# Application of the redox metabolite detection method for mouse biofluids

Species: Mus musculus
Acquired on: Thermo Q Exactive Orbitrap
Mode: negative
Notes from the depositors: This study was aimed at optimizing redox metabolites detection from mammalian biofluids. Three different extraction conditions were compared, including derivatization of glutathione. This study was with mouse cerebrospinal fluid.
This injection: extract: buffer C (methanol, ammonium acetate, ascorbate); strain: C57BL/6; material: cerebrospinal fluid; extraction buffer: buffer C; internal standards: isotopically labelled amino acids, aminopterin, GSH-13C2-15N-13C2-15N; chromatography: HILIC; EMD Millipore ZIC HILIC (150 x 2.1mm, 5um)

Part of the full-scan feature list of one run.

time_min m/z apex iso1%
8.70 127.999 1.1e5 -
8.70 187.022 7.1e4 -
8.70 323.079 6.8e4 -
8.70 84.009 6.8e4 -
8.70 353.073 6.2e4 -
8.70 213.002 5.6e4 -
8.70 269.014 4.8e4 -
8.70 332.062 4.4e4 -
8.70 103.999 4.3e4 -
8.70 164.981 3.9e4 -
8.70 224.083 3.6e4 -
8.70 334.047 3.3e4 -
8.70 112.040 2.8e4 -
8.70 172.025 2.8e4 -
8.70 361.039 2.7e4 -
8.70 359.120 2.5e4 -
8.70 125.900 2.4e4 -
8.70 274.057 2.3e4 -
8.70 131.024 2.2e4 -
8.70 302.052 2.2e4 -
8.70 333.064 2.1e4 -
8.70 228.009 2.1e4 -
8.70 349.078 2.1e4 -
8.70 165.029 2.0e4 -
8.70 304.989 2.0e4 -
8.70 233.191 2.0e4 -
8.70 279.053 1.9e4 -
8.70 675.143 1.9e4 -
8.70 236.174 1.9e4 -
8.70 309.174 1.8e4 -
8.70 336.057 1.7e4 -
8.70 173.118 1.7e4 -
8.72 231.062 1.1e5 -
8.72 631.178 2.2e4 -
8.73 347.026 1.1e5 -
8.73 357.068 9.3e4 -
8.73 365.054 9.1e4 -
8.73 352.094 7.5e4 -
8.73 401.058 6.0e4 -
8.73 127.076 4.6e4 -
8.73 93.019 4.5e4 -
8.73 339.074 4.4e4 -
8.73 141.017 4.4e4 -
8.73 125.024 4.3e4 -
8.73 137.036 3.9e4 -
8.73 397.080 3.9e4 -
8.73 435.078 3.8e4 -
8.73 262.057 3.4e4 -
8.73 317.049 3.3e4 -
8.73 277.057 2.9e4 -
8.73 653.159 2.9e4 -
8.73 423.040 2.7e4 -
8.73 212.002 2.6e4 -
8.73 265.056 2.5e4 -
8.73 303.125 2.1e4 -
8.73 170.046 2.1e4 -
8.73 364.069 2.1e4 -
8.73 207.139 2.0e4 -
8.73 398.058 1.9e4 -
8.73 139.076 1.8e4 -
8.75 311.062 2.3e4 -
8.75 333.046 8.7e4 -
8.75 405.029 4.8e4 -
8.75 165.048 3.9e4 -
8.75 379.051 3.7e4 -
8.75 165.034 3.2e4 -
8.75 117.056 2.6e4 -
8.75 166.023 2.6e4 -
8.75 203.020 2.6e4 -
8.75 371.084 2.5e4 -
8.75 462.134 2.4e4 -
8.75 88.012 2.3e4 -
8.75 74.025 2.3e4 -
8.78 384.051 3.9e4 -
8.78 180.060 2.6e4 -
8.78 182.010 2.5e4 -
8.78 167.038 2.2e4 -
8.78 130.087 2.2e4 -
8.78 94.030 1.8e4 -
8.78 151.051 1.7e4 -
8.80 90.971 1.3e5 -
8.80 161.046 1.3e5 -
8.80 335.043 1.2e5 -
8.80 615.183 8.0e4 26
8.80 123.061 7.6e4 -
8.80 307.048 5.8e4 -
8.80 130.999 4.2e4 -
8.80 343.029 4.1e4 39
8.80 319.048 3.9e4 -
8.80 637.165 3.8e4 35
8.80 334.047 3.4e4 -
8.80 337.059 2.0e4 -
8.80 239.140 1.9e4 -
8.83 363.056 9.3e4 35
8.83 127.004 8.6e4 -
8.83 348.063 7.2e4 -
8.83 362.078 6.0e4 -
8.83 366.068 5.1e4 -
8.83 278.002 4.9e4 -
8.83 149.046 3.9e4 -
8.83 221.182 3.1e4 -
8.83 388.027 2.9e4 -
8.83 86.025 2.8e4 -
8.83 586.041 2.2e4 -
8.83 350.995 2.1e4 -
8.83 372.067 1.9e4 -
8.85 232.983 3.3e4 -
8.85 561.070 2.7e4 -
8.85 395.021 1.2e5 -
8.85 327.034 9.9e4 -
8.85 169.087 5.0e4 -
8.85 93.001 4.3e4 -
8.85 366.040 3.7e4 -
8.85 233.191 2.2e4 -
8.85 388.005 2.1e4 -
8.85 431.032 1.8e4 -
8.87 349.042 1.0e5 -
8.88 376.041 1.4e5 18
8.88 96.977 1.2e5 -
8.88 587.048 9.6e4 9
8.88 371.024 7.4e4 -
8.88 407.045 7.3e4 -
8.88 145.051 6.7e4 -
8.88 130.062 5.8e4 -
8.88 382.063 5.3e4 -
8.88 146.025 4.7e4 -
8.88 564.029 4.4e4 -
8.88 236.174 3.8e4 -
8.88 471.027 3.5e4 -
8.88 387.067 3.2e4 -
8.88 473.185 3.2e4 -
8.88 342.076 3.1e4 -
8.88 227.129 2.8e4 -
8.88 346.047 2.7e4 -
8.88 345.044 2.3e4 -
8.90 570.046 1.3e5 -
8.90 390.049 8.4e4 -
8.90 374.054 7.3e4 -
8.90 350.062 5.0e4 -
8.90 453.014 4.8e4 -
8.90 502.220 3.8e4 -
8.90 394.051 3.8e4 -
8.90 380.028 3.7e4 -
8.92 391.033 7.7e4 9
8.92 363.038 4.9e4 -
8.92 335.043 4.4e4 -
8.93 357.027 1.1e5 -
8.93 261.150 1.0e5 -
8.93 557.058 7.8e4 -
8.93 227.071 7.5e4 -
8.93 390.016 7.0e4 -
8.93 347.043 6.6e4 -
8.93 558.060 5.9e4 -
8.93 488.205 5.2e4 -
8.95 369.057 1.3e5 -
8.95 235.170 1.1e5 -
8.95 392.052 9.2e4 -
8.95 394.063 8.0e4 -
8.98 347.026 9.9e4 -
9.00 269.249 1.4e5 -
9.00 390.049 1.0e5 -
9.02 347.043 8.0e4 -
9.02 533.059 4.0e4 -
9.02 534.078 1.9e4 -
9.03 441.181 1.6e5 -
9.03 369.057 1.3e5 -
9.03 381.025 1.3e5 6
9.07 359.066 2.9e4 -
9.08 587.026 1.5e5 -
9.10 601.021 1.8e4 -
9.10 363.074 1.6e5 -
9.15 351.039 5.6e4 -
9.15 351.028 2.2e4 -
9.17 351.080 7.7e4 -
9.17 351.035 7.2e4 14
9.17 376.005 5.1e4 19
9.17 566.040 4.6e4 -
9.17 359.020 3.7e4 -
9.17 359.024 3.3e4 -
9.17 394.017 3.1e4 -
9.17 419.010 2.8e4 -
9.17 351.086 2.4e4 -
9.17 436.024 2.4e4 -
9.17 452.980 2.2e4 -
9.17 573.018 2.1e4 -
9.17 373.014 1.8e4 -
9.18 543.060 1.6e5 5
9.19 231.062 2.5e4 -
9.19 551.056 2.1e4 -
9.20 433.006 1.4e5 -
9.27 533.059 1.1e5 -
9.27 279.233 1.4e5 -
9.27 374.054 1.2e5 -
9.27 392.052 1.1e5 -
9.27 520.035 1.0e5 -
9.29 363.038 6.0e4 -
9.29 390.049 3.4e4 -
9.29 573.058 2.5e4 -
9.30 381.025 1.2e5 5
9.30 347.043 9.8e4 -
9.30 550.059 8.2e4 -
9.35 515.232 1.0e5 -
9.35 392.065 9.4e4 -
9.35 265.083 6.6e4 -
9.35 362.051 5.9e4 -
9.35 390.037 5.3e4 -
9.35 586.020 4.9e4 -
9.37 769.071 1.5e5 -
9.37 391.032 6.7e4 -
9.37 267.233 5.0e4 -
9.40 587.049 1.1e5 23
9.40 386.066 1.1e5 -
9.40 228.997 9.1e4 -
9.40 155.108 8.3e4 -
9.40 369.057 7.9e4 -
9.40 278.002 6.4e4 -
9.40 579.040 5.3e4 -
9.40 242.221 4.6e4 -
9.40 305.212 2.9e4 -
9.42 96.977 1.2e5 -
9.42 145.123 6.3e4 -
9.42 200.174 5.9e4 -
9.42 90.028 4.5e4 -
9.42 346.047 3.7e4 -
9.42 249.171 3.3e4 -
9.42 556.062 3.2e4 -
9.42 586.042 3.2e4 -
9.42 299.044 3.0e4 -
9.42 388.006 3.0e4 -
9.42 223.134 2.9e4 -
9.42 605.060 2.3e4 -
9.44 251.052 7.0e4 -
9.44 228.205 4.5e4 -
9.45 277.057 5.6e4 -
9.45 284.268 4.1e4 -
9.45 306.077 3.2e4 -
9.45 343.076 2.7e4 -
9.45 221.182 2.7e4 -
9.45 239.140 2.3e4 -
9.45 459.328 2.2e4 -
9.45 225.025 2.2e4 -
9.45 391.010 2.2e4 -
9.45 377.043 2.1e4 -
9.45 410.986 1.9e4 -
9.45 341.109 1.9e4 -
9.47 127.999 1.4e5 -
9.47 205.160 1.0e5 -
9.47 407.045 7.8e4 17
9.47 161.046 6.2e4 -
9.47 107.050 3.9e4 -
9.47 389.003 3.5e4 -
9.47 92.025 3.5e4 -
9.47 232.983 3.4e4 -
9.47 154.087 3.3e4 -
9.47 199.098 3.1e4 -
9.47 257.239 2.6e4 -
9.47 395.009 2.5e4 -
9.47 127.040 2.0e4 -
9.47 224.028 2.0e4 -
9.50 327.034 1.3e5 15
9.50 227.071 4.5e4 -
9.50 137.024 4.0e4 -
9.50 122.033 3.6e4 -
9.50 172.143 3.6e4 -
9.50 86.025 3.5e4 -
9.50 241.145 3.3e4 -
9.50 172.025 3.3e4 -
9.50 178.095 3.1e4 -
9.50 105.056 3.0e4 -
9.50 213.150 2.3e4 -
9.50 163.113 2.2e4 -
9.50 99.006 2.2e4 -
9.50 121.066 2.0e4 -
9.50 294.180 1.8e4 -
9.50 280.207 1.8e4 -
9.52 305.052 3.6e4 -
9.52 349.042 1.2e5 -
9.52 332.063 5.2e4 -
9.52 194.991 4.6e4 -
9.52 175.001 4.5e4 -
9.52 118.015 4.5e4 -
9.52 345.044 4.1e4 -
9.52 409.008 3.4e4 -
9.52 179.056 3.3e4 -
9.52 388.050 3.1e4 -
9.52 247.046 2.8e4 -
9.52 319.048 2.8e4 -
9.52 603.044 2.7e4 -
9.52 114.936 2.7e4 -
9.52 374.030 2.7e4 -
9.52 326.188 2.6e4 -
9.52 335.043 2.5e4 -
9.52 112.040 2.2e4 -
9.52 225.150 2.0e4 -
9.54 339.057 5.7e4 -
9.54 394.965 4.1e4 -
9.54 394.063 3.5e4 -
9.55 117.056 3.6e4 -
9.55 388.026 3.1e4 -
9.55 593.036 2.6e4 -
9.55 142.015 2.6e4 -
9.55 382.101 2.4e4 -
9.55 120.038 2.2e4 -
9.55 172.106 1.7e4 -
9.57 350.995 3.6e4 -
9.57 191.039 2.8e4 -
9.57 250.978 2.7e4 -
9.57 149.061 2.1e4 -
9.57 371.024 1.9e4 -
9.57 123.009 1.9e4 -
9.59 276.992 3.1e4 -
9.60 225.099 7.3e4 -
9.60 132.868 4.7e4 -
9.60 169.124 4.6e4 -
9.60 321.047 4.3e4 -
9.60 169.087 4.1e4 -
9.60 206.989 2.5e4 -
9.60 236.174 2.2e4 -
9.60 269.212 2.0e4 -
9.60 211.134 1.9e4 -
9.60 125.036 1.9e4 -
9.62 188.020 3.0e4 -
9.62 125.061 2.8e4 -
9.62 239.202 2.2e4 -
9.62 139.077 2.1e4 -
9.62 96.009 2.1e4 -
9.65 104.035 8.3e4 -
9.65 188.940 3.8e4 -
9.65 174.013 3.0e4 -
9.65 96.985 2.9e4 -
9.67 358.047 1.2e5 -
9.67 571.055 7.4e4 -
9.67 332.063 7.2e4 -
9.67 394.966 5.2e4 -
9.67 501.217 2.2e4 -
9.67 84.009 6.3e4 -
9.67 226.997 5.3e4 -
9.67 121.041 3.8e4 -
9.67 134.865 3.6e4 -
9.67 107.066 3.1e4 -
9.67 356.976 2.6e4 -
9.67 162.960 2.5e4 -
9.67 159.103 2.4e4 -
9.67 350.074 2.3e4 -
9.67 391.033 2.3e4 -
9.67 208.046 2.3e4 -
9.67 77.970 2.3e4 -
9.67 153.092 2.3e4 -
9.67 166.066 2.1e4 -
9.67 224.028 1.8e4 -
9.67 125.097 1.8e4 -
9.67 302.051 1.7e4 -
9.70 88.004 1.4e5 -
9.70 175.033 1.4e5 -
9.70 98.967 5.3e4 -
9.70 94.993 4.1e4 -
9.70 254.221 3.0e4 -
9.70 154.947 3.0e4 -
9.70 232.983 2.9e4 -
9.70 162.041 2.5e4 -
9.70 133.066 2.3e4 -
9.70 247.046 2.0e4 -
9.70 163.077 1.8e4 -
9.70 340.204 1.8e4 -
9.72 96.977 9.5e4 -
9.72 156.943 7.1e4 -
9.72 146.046 5.1e4 -
9.72 366.068 4.2e4 -
9.72 154.999 3.9e4 -
9.72 140.978 3.9e4 -
9.72 108.042 3.6e4 -
9.72 157.014 3.3e4 -
9.72 125.024 3.2e4 -
9.72 234.158 3.0e4 -
9.72 130.051 2.8e4 -
9.72 166.023 2.7e4 -
9.72 459.327 2.2e4 -
9.72 74.025 2.0e4 -
9.72 197.155 1.8e4 -
9.75 95.980 1.5e5 -
9.75 93.019 4.4e4 -
9.75 198.954 3.2e4 -
9.75 228.932 2.8e4 -
9.75 134.047 2.5e4 -
9.75 145.087 2.1e4 -
9.75 123.045 1.9e4 -
9.75 250.948 1.8e4 -
9.77 122.968 4.3e4 -
9.77 235.121 3.4e4 -
9.77 411.016 3.2e4 -
9.77 222.915 2.7e4 -
9.77 125.900 2.3e4 -
9.77 206.950 1.9e4 -
9.79 359.043 1.4e5 -
9.79 358.047 3.5e4 -
9.79 394.966 3.3e4 -
9.80 320.063 7.1e4 -
9.80 380.047 6.9e4 -
9.80 435.078 4.8e4 20
9.80 219.034 3.4e4 -
